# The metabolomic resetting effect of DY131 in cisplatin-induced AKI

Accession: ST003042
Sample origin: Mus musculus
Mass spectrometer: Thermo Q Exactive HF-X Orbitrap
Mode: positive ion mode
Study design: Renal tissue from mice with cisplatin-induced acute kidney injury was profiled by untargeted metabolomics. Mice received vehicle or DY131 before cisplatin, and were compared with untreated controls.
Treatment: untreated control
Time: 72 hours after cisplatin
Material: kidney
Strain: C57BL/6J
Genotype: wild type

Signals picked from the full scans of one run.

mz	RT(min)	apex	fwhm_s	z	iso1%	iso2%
597.0	6.19	1.5e6	4	-	-	-
621.0	6.19	1.3e6	4	-	-	-
398.9	6.19	9.3e5	5	-	-	-
562.9	6.19	7.4e5	4	-	-	-
480.9	6.19	7.2e5	5	-	-	-
415.0	6.19	7.0e5	5	-	-	-
644.9	6.19	6.8e5	4	-	-	-
211.0	6.19	4.5e5	5	-	-	-
184.1	6.21	2.4e7	4	-	-	-
266.1	6.21	1.8e6	4	-	-	-
333.0	6.21	1.2e6	5	-	-	-
316.9	6.21	1.2e6	5	-	-	-
438.9	6.21	4.4e5	5	-	-	-
356.9	6.21	4.2e5	5	-	-	-
285.0	6.21	3.6e5	7	-	-	-
586.9	6.21	3.5e5	4	-	-	-
234.9	6.22	8.3e5	5	-	-	-
274.9	6.22	7.4e5	5	-	-	-
168.9	6.22	6.0e5	7	-	-	-
162.1	6.24	1.6e8	5	1	7	-
102.1	6.24	7.1e5	6	-	-	-
103.0	6.24	4.4e5	5	-	-	-
161.5	6.24	4.3e5	5	-	-	-
162.7	6.24	4.0e5	6	-	-	-
140.0	6.25	1.0e6	4	-	-	-
118.1	6.27	2.0e7	4	1	3	10
204.1	6.27	5.0e5	4	-	-	-
132.1	6.30	7.3e6	6	-	-	-
245.1	6.30	3.5e5	6	-	-	-
144.1	6.32	1.0e6	5	-	-	-
146.1	6.33	9.5e6	4	-	-	-
407.2	6.35	1.1e6	4	1	18	-
129.1	6.36	3.6e6	5	-	-	-
117.1	6.41	2.0e7	4	-	-	-
99.1	6.41	2.6e6	4	-	-	-
176.1	6.41	4.2e5	5	-	-	-
76.0	6.41	3.9e5	3	-	-	-
174.1	6.41	3.8e5	24	-	-	-
244.1	6.41	3.6e5	4	-	-	-
90.1	6.44	4.5e6	5	1	11	-
123.1	6.44	4.5e6	9	1	5	-
255.1	6.44	2.5e6	8	1	28	-
241.1	6.47	1.9e6	4	1	6	-
263.1	6.47	8.8e5	4	-	-	-
148.0	6.49	1.2e6	7	-	-	-
229.2	6.49	1.2e6	5	1	11	-
393.2	6.51	1.1e6	4	1	17	-
136.1	6.52	3.7e6	28	1	5	1
217.1	6.52	1.9e6	4	1	7	-
104.1	6.55	1.0e7	4	1	4	-
86.1	6.55	2.3e6	4	-	-	-
87.0	6.55	2.1e6	4	1	4	-
110.1	6.57	4.9e5	4	-	-	-
216.1	6.57	4.8e5	4	-	-	-
267.1	6.58	6.3e5	4	1	15	-
316.2	6.58	4.8e5	4	-	-	-
147.1	6.60	2.5e7	7	1	5	-
130.0	6.60	1.5e7	7	1	5	-
84.0	6.60	2.8e6	7	1	4	-
244.1	6.60	2.1e6	4	-	-	-
283.1	6.60	2.0e6	5	1	8	4
261.1	6.60	1.9e6	4	-	-	-
169.1	6.60	1.9e6	7	-	-	-
171.1	6.60	1.4e6	7	1	8	-
299.1	6.60	1.2e6	5	1	8	9
185.0	6.60	6.1e5	7	-	-	-
220.1	6.60	5.9e5	4	-	-	-
191.0	6.60	5.4e5	7	-	-	-
101.1	6.60	5.2e5	8	-	-	-
236.1	6.60	4.6e5	4	-	-	-
199.0	6.62	5.0e5	5	-	-	-
146.1	6.63	3.3e7	4	-	-	-
106.0	6.65	8.0e5	7	-	-	-
176.1	6.66	1.2e6	4	1	8	-
275.2	6.66	5.7e5	4	-	-	-
133.1	6.68	1.2e6	6	-	-	-
128.1	6.68	5.9e5	14	-	-	-
111.1	6.69	5.2e5	27	-	-	-
304.2	6.71	2.3e6	4	1	17	-
170.1	6.71	1.4e6	4	-	-	-
190.1	6.72	4.8e5	3	-	-	-
371.1	6.72	3.7e5	5	-	-	-
160.1	6.74	1.4e8	5	1	8	-
258.1	6.77	4.0e8	5	1	9	1
515.2	6.77	3.7e7	5	1	18	-
104.1	6.77	1.2e7	6	1	5	-
184.1	6.77	4.4e6	5	1	7	-
772.3	6.77	2.3e6	4	-	-	-
257.0	6.77	1.5e6	4	-	-	-
125.0	6.77	1.3e6	5	-	-	-
166.0	6.77	5.3e5	5	-	-	-
99.0	6.77	4.2e5	5	-	-	-
794.3	6.79	6.7e5	5	1	28	-
483.2	6.79	6.1e5	5	-	-	-
553.2	6.79	5.5e5	5	-	-	-
304.1	6.80	2.4e6	4	-	-	-
537.2	6.80	2.1e6	6	-	-	-
280.1	6.81	6.2e6	7	1	9	-
226.1	6.81	5.8e6	7	1	9	-
296.1	6.81	1.6e6	8	-	-	-
326.1	6.81	1.1e6	9	1	14	-
336.1	6.81	7.3e5	5	-	-	-
290.2	6.81	4.4e5	5	-	-	-
189.1	6.83	1.9e6	4	1	13	-
195.1	6.83	7.0e5	4	-	-	-
221.0	6.83	4.3e5	6	-	-	-
314.2	6.84	9.6e5	5	-	-	-
243.1	6.84	7.0e5	5	-	-	-
283.0	6.84	4.4e5	7	-	-	-
385.1	6.84	4.2e5	6	-	-	-
147.1	6.86	1.6e6	7	-	-	-
244.1	6.86	1.3e6	4	-	-	-
248.1	6.88	3.6e6	4	1	10	-
235.1	6.88	4.7e5	8	-	-	-
176.1	6.89	3.0e6	5	1	5	-
255.1	6.89	2.1e6	5	1	7	-
159.1	6.89	1.7e6	5	-	-	-
238.0	6.89	1.1e6	5	-	-	-
332.2	6.89	5.0e5	5	-	-	-
216.1	6.91	2.0e7	4	1	5	1
198.1	6.91	8.8e5	5	1	5	13
431.1	6.91	7.2e5	4	-	-	-
574.1	6.92	1.4e6	4	1	18	-
290.2	6.94	5.0e6	5	1	13	-
288.1	6.94	4.2e5	4	-	-	-
148.1	6.98	1.3e8	4	1	6	1
130.0	6.98	2.5e7	4	1	5	-
84.0	6.98	1.5e7	4	1	4	-
102.1	6.98	7.2e6	4	1	3	-
171.1	6.98	2.6e6	5	1	7	-
154.1	6.98	9.0e5	4	-	-	-
786.2	7.00	1.5e6	4	1	31	8
808.1	7.00	3.6e5	4	-	-	-
147.6	7.00	3.5e5	5	-	-	-
276.1	7.03	1.1e7	4	1	12	-
262.1	7.03	3.5e6	4	1	11	-
241.1	7.03	1.7e6	4	-	-	-
175.1	7.03	1.6e6	5	-	-	-
174.1	7.06	7.9e5	6	-	-	-
134.0	7.11	4.7e6	6	1	3	-
247.1	7.11	4.5e6	4	1	9	-
176.1	7.11	1.5e6	4	1	5	7
269.1	7.11	5.0e5	4	-	-	-
88.0	7.11	4.4e5	6	-	-	-
285.1	7.11	3.6e5	4	-	-	-
242.1	7.15	1.7e7	4	1	8	1
384.1	7.15	2.2e6	4	1	16	-
252.1	7.15	1.2e6	10	1	10	-
219.1	7.15	7.5e5	7	1	10	12
256.1	7.15	5.3e5	7	-	-	-
184.1	7.15	5.2e5	4	-	-	-
264.1	7.15	5.1e5	4	-	-	-
304.1	7.17	1.6e6	5	1	12	-
162.1	7.18	3.7e6	4	1	6	-
128.1	7.18	8.2e5	75	-	-	-
144.1	7.18	7.7e5	5	-	-	-
233.1	7.18	4.8e5	5	1	22	-
170.1	7.20	2.5e6	36	-	-	-
306.2	7.20	1.9e6	4	1	13	2
470.0	7.20	1.7e6	5	1	13	-
124.1	7.20	4.0e5	36	-	-	-
301.1	7.20	3.5e5	7	-	-	-
241.1	7.23	2.7e6	4	-	-	-
200.0	7.25	4.0e5	4	-	-	-
195.1	7.26	7.2e5	21	-	-	-
261.1	7.28	2.2e6	4	1	12	-
245.1	7.28	8.1e5	4	-	-	-
350.2	7.28	4.1e5	5	-	-	-
156.1	7.29	3.9e6	29	1	6	-
110.1	7.29	9.2e5	29	-	-	-
344.1	7.29	5.6e5	4	1	20	-
286.1	7.29	5.4e5	5	-	-	-
227.1	7.34	6.6e5	4	1	9	-
205.1	7.39	9.4e6	5	1	7	-
229.1	7.39	1.9e6	6	1	9	9
130.0	7.39	9.1e5	7	-	-	-
188.1	7.39	4.7e5	6	-	-	-
561.1	7.40	4.6e5	4	-	-	-
182.1	7.42	6.4e5	8	1	5	-
348.1	7.45	1.2e6	3	-	-	-
562.1	7.45	9.7e5	4	-	-	-
360.1	7.47	1.2e6	4	1	13	-
143.1	7.48	2.7e6	21	-	-	-
348.1	7.50	1.8e7	6	1	10	2
370.0	7.50	3.6e5	6	1	12	-
426.0	7.51	4.5e5	6	-	-	-
136.1	7.53	5.0e6	76	-	-	-
276.1	7.53	1.6e6	5	1	11	-
347.2	7.53	5.3e5	4	-	-	-
332.1	7.55	1.9e6	5	-	-	-
241.0	7.56	2.7e6	9	1	6	8
204.1	7.56	2.7e6	5	-	-	-
173.0	7.56	1.8e6	5	-	-	-
138.1	7.56	1.8e6	4	1	5	-
186.1	7.56	1.3e6	5	1	8	-
99.0	7.56	1.1e6	5	-	-	-
333.1	7.56	1.1e6	4	1	11	-
608.1	7.56	9.0e5	5	-	-	-
140.0	7.56	7.0e5	5	-	-	-
144.1	7.56	6.0e5	5	-	-	-
